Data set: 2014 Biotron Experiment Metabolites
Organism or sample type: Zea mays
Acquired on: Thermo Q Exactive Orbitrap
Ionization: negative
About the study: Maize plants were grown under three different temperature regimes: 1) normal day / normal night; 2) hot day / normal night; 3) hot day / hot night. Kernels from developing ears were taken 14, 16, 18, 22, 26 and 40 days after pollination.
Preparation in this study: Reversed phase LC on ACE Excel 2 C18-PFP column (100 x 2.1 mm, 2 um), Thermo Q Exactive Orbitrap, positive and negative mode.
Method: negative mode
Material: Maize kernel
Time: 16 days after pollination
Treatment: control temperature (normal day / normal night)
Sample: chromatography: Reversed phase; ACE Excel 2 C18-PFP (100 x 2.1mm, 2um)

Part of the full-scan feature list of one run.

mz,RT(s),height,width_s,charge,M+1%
128.9473,275,4.8e4,253,-,-
204.0869,275,4.3e4,19,-,-
93.0075,276,7.4e4,178,-,-
89.0238,277,2.0e5,10,-,-
306.8970,277,2.6e4,98,-,-
78.9580,278,5.2e4,14,-,-
202.9417,278,4.0e4,195,-,-
89.0094,278,3.1e4,35,-,-
223.0637,280,3.4e4,19,-,-
244.9286,281,2.3e4,29,-,-
92.0066,283,1.6e5,8,-,-
89.0746,284,3.2e4,11,-,-
113.1101,284,3.1e4,23,-,-
262.9354,286,1.2e5,207,-,-
178.9576,287,1.0e5,222,-,-
418.9031,287,6.3e4,157,-,-
78.9580,288,4.9e4,9,-,-
358.9206,288,2.7e4,94,-,-
302.8973,289,5.2e4,240,-,-
202.9691,289,3.1e4,116,-,-
169.9453,290,2.4e4,31,-,-
92.0066,290,1.7e5,12,-,-
199.0219,291,7.2e4,13,-,-
195.9241,291,2.3e4,47,-,-
408.1443,292,4.3e4,28,1,24
344.8805,293,2.8e4,81,-,-
190.9050,293,2.4e4,224,-,-
153.0171,293,2.3e4,9,-,-
308.9134,293,1.4e5,223,-,-
173.9367,293,4.8e4,269,-,-
221.0037,293,4.4e4,15,-,-
168.9464,294,2.6e4,51,-,-
89.0238,295,2.0e5,17,-,-
266.9230,296,1.0e5,284,-,-
172.9700,297,2.5e4,16,-,-
240.9279,298,2.0e5,227,-,-
256.9009,298,6.0e4,212,-,-
242.9073,298,4.2e4,78,-,-
444.8892,298,2.7e4,54,-,-
265.0920,299,3.7e4,18,-,-
